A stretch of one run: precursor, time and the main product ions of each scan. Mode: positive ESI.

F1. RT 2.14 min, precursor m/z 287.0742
98.979|10, 138.025|8, 173.930|9, 183.034|15, 188.975|9, 237.022|9, 245.001|9, 251.053|9, 276.085|9, 287.076|100.

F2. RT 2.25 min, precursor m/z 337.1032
93.068|18, 107.084|13, 135.080|13, 151.074|20, 153.091|23, 177.091|48, 195.102|62, 251.089|16, 299.108|20, 337.105|100.

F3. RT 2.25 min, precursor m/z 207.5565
98.973|6, 147.046|7, 171.020|6, 184.966|11, 187.048|10, 191.025|5, 195.079|6, 196.049|100, 202.970|6, 205.052|22.

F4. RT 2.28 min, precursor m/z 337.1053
133.100|5, 145.048|5, 165.095|6, 173.010|5, 195.101|15, 202.257|6, 272.079|5, 294.922|10, 317.067|6, 337.103|100.

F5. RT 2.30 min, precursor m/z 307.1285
85.028|6, 148.040|6, 153.070|7, 177.056|6, 178.088|9, 247.105|14, 260.110|12, 265.073|8, 265.118|12, 307.129|100.

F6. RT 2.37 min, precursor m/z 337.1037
91.053|19, 127.040|11, 231.050|5, 288.906|4, 289.140|6, 294.912|4, 317.057|7, 317.108|4, 322.131|5, 337.104|100.

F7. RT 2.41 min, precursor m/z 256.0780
85.029|24, 98.974|25, 147.119|34, 177.005|47, 189.128|48, 191.026|32, 207.136|100, 227.071|30, 244.992|37, 256.076|63.

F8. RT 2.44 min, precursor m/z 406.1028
145.046|25, 153.021|12, 153.054|12, 157.117|12, 225.011|11, 244.054|12, 325.070|14, 326.008|18, 396.073|13, 406.103|100.

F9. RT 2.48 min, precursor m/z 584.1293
313.069|70, 337.070|31, 369.031|23, 387.037|65, 405.044|48, 417.047|26, 437.083|32, 455.095|100, 565.156|26, 584.126|99.

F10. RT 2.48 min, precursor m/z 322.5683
245.041|48, 254.049|32, 280.227|34, 281.074|53, 295.057|37, 302.060|69, 311.060|100, 313.069|77, 320.064|84, 320.899|24.

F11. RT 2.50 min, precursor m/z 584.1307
313.073|23, 314.073|12, 337.070|12, 387.037|22, 405.047|36, 433.112|24, 455.090|17, 518.107|12, 565.157|20, 584.127|100.

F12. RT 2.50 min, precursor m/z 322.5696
98.974|17, 189.014|21, 212.025|17, 254.049|22, 281.052|17, 302.054|21, 309.121|17, 313.068|22, 320.063|100, 321.068|20.

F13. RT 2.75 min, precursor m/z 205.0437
98.973|7, 105.068|14, 106.072|8, 129.039|4, 158.997|5, 169.210|6, 171.047|24, 180.979|5, 183.048|9, 205.044|100.

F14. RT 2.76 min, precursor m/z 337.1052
145.088|5, 147.068|6, 177.004|5, 189.036|8, 189.086|6, 291.150|5, 293.089|12, 309.035|7, 335.229|5, 337.106|100.

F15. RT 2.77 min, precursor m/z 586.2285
147.045|6, 174.092|10, 175.039|17, 207.064|38, 208.072|6, 218.117|32, 219.119|7, 380.169|85, 381.176|11, 586.231|100.

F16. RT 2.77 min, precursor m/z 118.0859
117.076|9, 118.087|100, 118.124|14.

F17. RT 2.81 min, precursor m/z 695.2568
207.063|100, 208.070|27, 281.102|54, 299.114|52, 317.130|51, 369.118|38, 385.117|22, 471.119|31, 505.247|40, 677.274|35.

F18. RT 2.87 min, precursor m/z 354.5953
97.028|21, 153.018|48, 177.052|34, 219.015|27, 237.023|20, 301.067|26, 303.086|52, 325.080|100, 334.078|52, 343.083|68.

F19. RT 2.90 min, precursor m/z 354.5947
85.027|12, 153.019|52, 177.055|21, 219.016|14, 303.085|26, 305.062|13, 325.072|33, 334.083|74, 335.093|18, 343.084|100.

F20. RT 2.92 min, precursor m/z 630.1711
286.050|15, 301.070|100, 302.073|16, 303.085|59, 304.084|12, 331.103|16, 375.041|13, 463.123|14, 628.153|13, 630.174|14.

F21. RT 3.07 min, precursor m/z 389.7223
86.097|17, 159.090|8, 165.082|9, 343.104|9, 349.144|8, 354.700|10, 375.726|15, 381.140|10, 381.220|9, 389.722|100.

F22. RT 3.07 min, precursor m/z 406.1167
261.082|6, 279.084|20, 287.122|8, 297.098|100, 298.105|11, 315.107|10, 321.114|5, 339.112|6, 345.234|7, 383.109|13.

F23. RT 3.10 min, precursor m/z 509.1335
85.030|16, 129.053|10, 175.040|27, 177.052|13, 207.065|100, 281.073|12, 359.050|20, 377.063|20, 395.061|15, 509.131|100.

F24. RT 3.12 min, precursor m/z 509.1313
85.026|16, 177.054|17, 191.079|30, 207.063|29, 291.021|13, 389.170|17, 451.175|15, 494.175|100, 495.180|24, 509.137|46.

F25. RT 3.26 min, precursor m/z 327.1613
107.093|10, 177.054|15, 217.051|15, 239.070|30, 253.085|10, 271.090|20, 285.112|14, 297.111|19, 325.195|16, 327.162|100.

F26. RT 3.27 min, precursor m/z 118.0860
96.994|5, 118.087|100.

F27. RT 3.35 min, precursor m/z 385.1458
147.043|26, 151.043|25, 177.000|14, 177.032|14, 275.060|21, 278.131|21, 299.107|53, 374.907|19, 382.655|17, 385.142|100.

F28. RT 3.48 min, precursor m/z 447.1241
83.050|15, 165.133|10, 207.061|13, 256.083|10, 292.051|11, 314.121|11, 365.050|11, 367.082|12, 377.054|15, 447.126|100.

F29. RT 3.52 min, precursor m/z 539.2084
146.106|5, 215.104|4, 307.080|3, 367.104|3, 393.152|3, 435.161|12, 453.170|70, 454.174|18, 455.174|5, 539.211|100.

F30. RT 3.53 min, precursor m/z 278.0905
161.130|14, 189.138|15, 203.023|13, 216.966|12, 217.065|16, 221.034|17, 226.067|48, 235.073|100, 269.086|28, 278.091|25.

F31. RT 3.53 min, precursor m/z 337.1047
194.171|6, 207.069|6, 208.064|7, 255.126|6, 273.072|7, 290.104|6, 294.925|8, 308.902|5, 315.101|8, 337.105|100.

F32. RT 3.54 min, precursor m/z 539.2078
161.057|6, 167.033|5, 281.067|6, 435.159|10, 453.172|53, 454.182|9, 498.484|7, 507.491|8, 510.003|8, 539.210|100.

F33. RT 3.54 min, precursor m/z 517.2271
125.057|28, 137.059|40, 143.070|57, 187.111|32, 205.123|29, 233.120|44, 305.093|40, 325.102|32, 337.108|100, 413.180|25.

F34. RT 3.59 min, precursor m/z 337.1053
146.111|4, 187.128|4, 207.143|4, 274.087|4, 282.238|4, 294.926|6, 305.110|6, 317.962|4, 332.890|4, 337.104|100.

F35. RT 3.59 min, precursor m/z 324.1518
219.021|21, 239.071|21, 241.050|21, 243.126|23, 271.102|28, 281.077|42, 292.148|21, 293.148|22, 300.143|47, 315.147|100.

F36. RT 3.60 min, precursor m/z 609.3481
139.116|22, 151.109|27, 207.066|28, 289.250|35, 305.247|23, 307.262|100, 308.268|38, 323.255|49, 325.276|58, 609.344|28.

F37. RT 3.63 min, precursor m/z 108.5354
81.034|36, 86.006|63, 87.001|100, 96.011|76, 99.114|15.

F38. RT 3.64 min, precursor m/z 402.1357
97.030|21, 105.034|62, 177.059|19, 184.062|23, 226.073|35, 235.074|26, 269.086|100, 298.086|35, 307.094|43, 350.112|70.

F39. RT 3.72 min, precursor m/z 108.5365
89.506|10, 95.012|9, 96.010|11, 98.512|100.

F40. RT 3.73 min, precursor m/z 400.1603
98.959|6, 127.040|6, 134.061|100, 135.060|7, 225.938|5, 277.091|5, 296.107|39, 297.123|9, 299.903|6, 400.164|46.

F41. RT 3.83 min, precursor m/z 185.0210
83.051|41, 95.019|40, 133.979|97, 152.988|42, 161.034|90, 162.007|41, 163.113|73, 169.061|44, 170.043|100, 180.014|56.

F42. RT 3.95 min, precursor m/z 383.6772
130.067|10, 191.060|5, 236.946|4, 313.139|7, 314.147|6, 369.179|9, 374.670|12, 375.172|16, 375.926|5, 383.678|100.

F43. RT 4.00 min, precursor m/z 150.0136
99.004|12, 104.008|7, 106.061|11, 114.090|13, 126.040|6, 128.022|14, 132.013|17, 133.004|9, 145.060|5, 150.013|100.

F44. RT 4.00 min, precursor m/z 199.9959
125.000|19, 158.004|30, 163.154|18, 175.974|23, 176.014|67, 176.039|33, 176.966|56, 188.973|18, 194.988|27, 199.999|100.

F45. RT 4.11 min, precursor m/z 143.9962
84.958|28, 98.972|10, 102.968|14, 104.009|14, 115.991|9, 119.963|12, 120.025|11, 121.962|8, 122.018|100, 128.051|8.

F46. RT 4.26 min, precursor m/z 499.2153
229.134|4, 231.149|4, 303.086|4, 353.164|5, 390.807|3, 395.163|3, 413.177|54, 414.180|14, 450.406|3, 499.216|100.

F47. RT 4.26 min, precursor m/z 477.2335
121.102|24, 127.036|23, 147.116|80, 165.127|56, 229.142|100, 251.067|56, 337.163|42, 338.164|15, 355.175|45, 373.185|59.

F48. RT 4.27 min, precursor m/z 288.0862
132.068|15, 158.073|19, 213.129|15, 241.101|14, 244.055|17, 244.877|18, 245.069|19, 267.068|14, 273.063|100, 275.074|32.

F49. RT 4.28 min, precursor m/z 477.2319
123.114|34, 127.074|21, 147.117|62, 165.126|36, 229.142|100, 251.068|59, 337.163|41, 355.173|38, 356.177|39, 373.183|24.

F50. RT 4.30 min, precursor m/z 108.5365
87.002|39, 89.506|9, 96.007|8, 97.516|22, 98.464|15, 98.513|100, 103.473|6.

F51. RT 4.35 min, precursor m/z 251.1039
137.136|8, 161.136|8, 178.071|9, 190.074|13, 199.079|46, 201.008|11, 208.086|100, 217.085|24, 242.094|8, 251.104|27.

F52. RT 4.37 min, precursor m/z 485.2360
239.170|2, 259.102|2, 313.133|2, 339.191|2, 360.184|2, 399.110|3, 399.199|61, 400.204|16, 430.704|2, 485.235|100.

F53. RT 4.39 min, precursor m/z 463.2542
81.071|9, 179.148|13, 197.155|9, 291.154|12, 305.175|23, 309.008|9, 323.185|37, 341.196|100, 342.197|24, 359.205|25.

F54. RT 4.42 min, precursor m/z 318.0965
149.059|18, 150.062|21, 200.075|9, 205.047|9, 228.058|9, 230.077|9, 257.068|18, 259.094|9, 273.075|11, 318.100|100.

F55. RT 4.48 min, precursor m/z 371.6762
177.056|12, 196.118|5, 327.163|11, 327.653|13, 333.937|6, 349.668|12, 350.172|8, 360.086|6, 370.125|5, 371.678|100.

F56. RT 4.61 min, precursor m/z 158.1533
78.995|7, 106.994|7, 116.974|8, 125.001|15, 133.981|17, 134.171|11, 142.979|9, 151.984|8, 152.991|8, 158.152|100.

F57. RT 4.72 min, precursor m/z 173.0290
97.010|7, 132.004|10, 148.035|17, 150.012|100, 151.008|6, 160.045|8, 162.007|5, 170.040|9, 171.036|14, 173.028|6.

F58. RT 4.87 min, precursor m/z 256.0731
195.138|100, 205.049|37, 216.923|39, 217.047|29, 218.032|46, 224.051|34, 227.038|61, 236.031|64, 252.950|70, 254.067|35.

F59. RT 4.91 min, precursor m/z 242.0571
181.016|31, 187.036|50, 189.056|64, 219.040|28, 221.036|35, 227.064|29, 228.037|28, 229.090|100, 230.894|30, 242.053|32.

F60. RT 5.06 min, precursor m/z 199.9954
131.020|14, 158.005|19, 158.969|20, 175.975|21, 176.044|22, 176.978|42, 185.048|20, 190.969|14, 194.983|27, 199.998|100.

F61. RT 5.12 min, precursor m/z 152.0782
98.983|23, 108.039|23, 117.045|83, 129.062|100, 130.061|29, 132.008|30, 133.058|35, 134.061|42, 138.068|96, 152.080|28.

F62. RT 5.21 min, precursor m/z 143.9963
78.997|8, 97.104|8, 102.971|25, 104.007|12, 120.022|8, 120.980|9, 121.965|8, 122.020|100, 125.962|8, 135.083|5.

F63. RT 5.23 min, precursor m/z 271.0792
204.015|26, 233.043|100, 235.040|34, 241.059|36, 250.997|29, 251.037|100, 252.058|55, 254.051|27, 260.067|36, 261.077|33.

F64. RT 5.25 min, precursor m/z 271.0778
181.015|22, 204.023|20, 215.025|30, 219.042|32, 233.041|22, 242.045|28, 243.048|24, 251.038|60, 252.060|100, 260.066|25.

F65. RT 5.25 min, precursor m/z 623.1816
386.050|9, 401.072|34, 402.078|7, 403.150|9, 416.094|33, 425.111|18, 512.799|8, 593.132|10, 594.143|9, 623.179|100.

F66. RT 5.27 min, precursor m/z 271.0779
166.996|47, 187.100|47, 216.995|55, 227.034|60, 233.042|95, 235.017|52, 242.042|97, 251.036|62, 252.063|100, 256.258|83.

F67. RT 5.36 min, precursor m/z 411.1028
158.023|16, 332.871|15, 350.159|17, 352.874|17, 370.852|21, 370.888|27, 388.864|18, 388.892|36, 407.893|18, 411.099|100.

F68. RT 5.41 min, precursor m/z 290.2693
103.036|9, 229.087|11, 231.875|9, 242.251|18, 251.072|18, 266.075|23, 269.074|8, 275.076|9, 278.085|7, 290.268|100.

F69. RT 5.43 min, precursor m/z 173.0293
84.960|8, 130.006|5, 132.001|6, 134.982|7, 142.038|7, 144.003|7, 150.014|100, 151.022|8.

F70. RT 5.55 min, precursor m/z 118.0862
115.045|11, 118.087|100.

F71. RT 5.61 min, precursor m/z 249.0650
204.940|69, 212.024|54, 224.918|59, 229.025|52, 229.066|48, 230.046|100, 234.022|59, 238.035|50, 238.062|72, 247.072|63.

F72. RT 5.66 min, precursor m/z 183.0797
105.034|100, 113.967|10, 140.968|10, 152.032|24, 155.014|12, 159.970|13, 170.041|33, 171.050|11, 179.045|15, 183.082|83.

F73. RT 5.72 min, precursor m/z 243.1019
159.038|30, 159.116|13, 171.057|11, 185.060|15, 189.053|23, 201.052|11, 210.114|13, 215.079|12, 220.079|11, 243.099|100.

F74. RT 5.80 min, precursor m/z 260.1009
189.054|23, 205.048|32, 206.052|27, 217.053|52, 217.089|19, 227.071|46, 229.051|100, 230.052|29, 244.080|21, 254.948|20.

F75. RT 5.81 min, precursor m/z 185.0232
102.969|36, 124.976|32, 129.069|25, 133.968|30, 143.995|25, 152.029|32, 161.035|32, 170.039|100, 172.976|37, 173.966|32.

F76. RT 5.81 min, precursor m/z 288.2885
106.086|39, 229.085|100, 242.914|44, 263.943|56, 264.942|45, 266.049|42, 266.070|41, 268.066|48, 275.080|45, 279.074|45.

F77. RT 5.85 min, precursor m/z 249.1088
155.024|11, 174.995|12, 176.039|10, 200.947|13, 212.920|11, 217.126|11, 225.862|10, 225.993|10, 235.020|13, 249.110|100.

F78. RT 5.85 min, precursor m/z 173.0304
84.086|13, 122.017|22, 130.050|6, 132.005|22, 142.048|9, 146.994|7, 149.019|7, 150.015|100, 150.964|6, 170.040|20.

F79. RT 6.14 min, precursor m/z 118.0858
76.926|6, 118.086|100.

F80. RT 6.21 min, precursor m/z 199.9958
124.998|5, 158.001|16, 174.980|5, 175.972|9, 176.014|19, 176.980|19, 180.945|5, 185.044|5, 194.991|12, 199.996|100.

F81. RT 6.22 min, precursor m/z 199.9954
116.961|13, 157.998|26, 158.971|13, 159.962|15, 174.970|19, 176.013|29, 176.976|25, 179.968|13, 195.052|12, 199.992|100.

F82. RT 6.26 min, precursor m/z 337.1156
125.014|23, 149.011|7, 190.042|3, 194.048|6, 263.003|4, 294.920|5, 311.920|4, 314.935|4, 335.259|5, 337.118|100.

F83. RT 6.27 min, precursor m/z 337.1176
125.014|21, 126.019|3, 127.011|7, 129.067|3, 163.031|3, 194.050|2, 199.783|2, 299.897|2, 312.921|2, 337.118|100.

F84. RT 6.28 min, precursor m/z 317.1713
149.058|32, 150.060|8, 155.073|6, 195.985|8, 242.925|11, 257.271|7, 268.965|6, 294.943|7, 306.961|9, 317.173|100.

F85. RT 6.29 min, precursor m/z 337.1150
97.027|4, 125.014|14, 127.010|4, 276.906|4, 294.916|4, 308.899|4, 312.922|5, 314.926|4, 320.935|4, 337.111|100.

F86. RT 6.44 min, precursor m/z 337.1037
177.051|7, 254.871|6, 266.047|5, 270.918|6, 276.906|6, 290.899|6, 312.926|12, 317.131|7, 335.223|10, 337.105|100.

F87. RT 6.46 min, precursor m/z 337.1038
177.039|12, 207.920|13, 224.891|13, 273.896|14, 287.303|16, 289.891|11, 312.914|14, 330.926|19, 335.238|12, 337.102|100.

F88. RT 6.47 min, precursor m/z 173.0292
74.931|13, 122.022|7, 133.924|4, 148.973|17, 149.860|4, 150.013|100, 151.975|8, 155.970|9, 170.044|21.

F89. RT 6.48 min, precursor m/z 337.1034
169.126|9, 241.008|12, 290.907|9, 295.925|9, 308.916|10, 312.931|12, 327.893|9, 333.902|10, 335.299|10, 337.102|100.

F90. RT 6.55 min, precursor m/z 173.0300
123.026|11, 130.999|7, 132.006|11, 133.984|13, 134.022|18, 149.019|11, 149.940|5, 150.015|100, 152.028|11, 161.035|13.

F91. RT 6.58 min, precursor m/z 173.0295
88.013|26, 108.993|11, 122.019|10, 136.994|17, 147.024|12, 150.013|100, 151.017|10, 158.053|12, 167.997|17, 169.015|12.

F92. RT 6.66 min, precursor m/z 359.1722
88.955|5, 156.038|17, 237.061|6, 271.922|7, 293.961|6, 316.210|6, 338.856|8, 338.907|7, 346.916|6, 359.172|100.

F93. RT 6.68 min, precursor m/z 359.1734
161.096|14, 171.079|12, 194.038|12, 271.921|30, 288.880|14, 311.053|17, 312.904|14, 337.281|11, 350.675|11, 359.173|100.

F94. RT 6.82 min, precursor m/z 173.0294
114.971|13, 122.016|8, 132.000|21, 150.015|100, 156.959|10, 157.070|10, 161.992|14.

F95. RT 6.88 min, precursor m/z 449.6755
76.038|11, 84.044|31, 130.049|41, 136.037|10, 252.096|12, 289.121|10, 385.651|11, 433.668|11, 441.183|8, 449.677|100.

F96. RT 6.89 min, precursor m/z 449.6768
85.030|12, 129.065|12, 130.047|36, 390.179|13, 419.668|22, 429.146|13, 432.151|16, 441.165|14, 442.179|23, 449.680|100.

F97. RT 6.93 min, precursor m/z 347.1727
156.039|22, 191.148|8, 200.045|8, 203.029|10, 281.893|7, 297.906|11, 299.950|8, 311.066|9, 345.250|8, 347.172|100.

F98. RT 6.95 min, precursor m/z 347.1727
165.026|10, 189.006|12, 281.887|12, 293.042|15, 313.204|20, 319.950|15, 327.117|12, 327.393|16, 345.235|13, 347.173|100.

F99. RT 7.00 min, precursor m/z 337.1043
217.031|9, 229.091|8, 232.084|8, 292.827|7, 297.899|9, 310.898|8, 312.925|14, 319.018|7, 329.882|9, 337.104|100.

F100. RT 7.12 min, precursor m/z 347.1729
81.030|10, 187.024|10, 231.993|11, 266.140|16, 299.913|12, 300.913|11, 301.919|13, 315.127|12, 336.924|13, 347.174|100.

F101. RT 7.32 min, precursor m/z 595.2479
201.001|16, 282.983|32, 283.985|12, 300.988|25, 313.209|11, 327.875|8, 331.212|21, 337.102|9, 375.017|12, 595.245|100.

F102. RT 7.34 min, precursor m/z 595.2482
154.936|11, 163.095|11, 282.982|11, 312.962|10, 337.108|24, 397.229|10, 440.034|10, 460.316|9, 523.074|9, 595.241|100.

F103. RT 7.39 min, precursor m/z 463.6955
84.045|19, 130.049|15, 177.033|12, 273.107|11, 383.157|9, 383.665|9, 388.884|8, 432.190|8, 461.228|9, 463.694|100.

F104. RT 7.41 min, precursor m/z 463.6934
84.043|7, 130.048|28, 177.043|6, 259.107|7, 285.100|15, 335.262|10, 426.169|5, 459.213|18, 460.223|11, 463.693|100.

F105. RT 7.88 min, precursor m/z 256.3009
198.919|20, 202.025|23, 205.051|22, 209.015|23, 217.056|36, 229.050|48, 234.933|45, 252.951|39, 253.960|28, 256.299|100.

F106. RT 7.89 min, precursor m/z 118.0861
79.016|6, 103.959|4, 113.962|3, 118.084|100.

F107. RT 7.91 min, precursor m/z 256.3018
129.072|33, 191.946|32, 205.041|32, 217.053|50, 221.958|21, 226.064|22, 234.941|66, 250.938|27, 252.952|41, 256.298|100.

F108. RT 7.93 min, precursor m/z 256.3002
115.052|19, 212.933|19, 227.025|32, 229.049|37, 231.064|17, 231.926|25, 234.935|45, 244.073|33, 252.949|33, 256.297|100.

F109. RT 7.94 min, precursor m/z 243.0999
128.004|27, 131.047|32, 158.971|29, 172.048|35, 172.957|42, 185.093|31, 189.015|41, 189.051|100, 200.950|46, 203.951|33.

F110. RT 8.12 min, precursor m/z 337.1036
185.049|11, 197.043|11, 234.935|12, 258.903|14, 278.909|10, 290.893|10, 298.908|10, 306.006|11, 309.905|11, 337.101|100.

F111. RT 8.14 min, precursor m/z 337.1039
256.888|9, 258.904|13, 270.974|9, 277.113|13, 278.084|12, 286.884|9, 294.922|17, 330.830|11, 335.263|9, 337.105|100.

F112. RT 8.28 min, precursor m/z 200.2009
74.932|5, 84.082|7, 121.099|5, 152.987|5, 176.040|7, 176.946|7, 176.974|13, 177.047|9, 194.980|7, 200.203|100.

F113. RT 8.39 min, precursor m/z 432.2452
85.029|9, 205.082|10, 287.116|17, 349.171|8, 357.873|8, 367.189|11, 385.201|22, 386.875|11, 394.876|9, 432.245|100.

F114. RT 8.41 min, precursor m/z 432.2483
335.185|11, 349.168|20, 365.177|12, 367.174|14, 374.353|12, 379.092|11, 420.837|12, 430.223|18, 430.341|18, 432.249|100.

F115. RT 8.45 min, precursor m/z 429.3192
183.068|10, 318.950|6, 361.863|6, 367.369|6, 378.851|6, 388.814|7, 394.846|6, 408.900|7, 409.290|7, 429.317|100.

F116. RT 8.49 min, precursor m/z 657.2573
441.188|10, 467.169|11, 468.181|12, 496.178|9, 569.236|19, 570.244|15, 597.238|71, 598.238|28, 599.232|18, 657.256|100.

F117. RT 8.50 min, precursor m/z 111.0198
87.003|62, 88.003|38, 88.024|14, 89.000|14, 96.009|46, 97.011|100, 97.028|22, 105.891|18, 106.015|14, 107.008|22.

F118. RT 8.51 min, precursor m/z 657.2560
469.178|20, 477.160|20, 482.772|17, 580.669|21, 595.284|20, 597.234|100, 598.229|17, 605.170|19, 654.299|19, 657.260|75.

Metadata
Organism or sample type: Citrus sinensis
Mass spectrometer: maXis 4G
Preparation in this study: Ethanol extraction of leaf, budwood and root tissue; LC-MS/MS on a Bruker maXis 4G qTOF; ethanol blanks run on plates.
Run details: setting: orchard grove; strain: Hamlin scion; disease rating: 2; material: Leaf; extract: ethanol; genotype: rootstock Swingle; health: Survivor
Data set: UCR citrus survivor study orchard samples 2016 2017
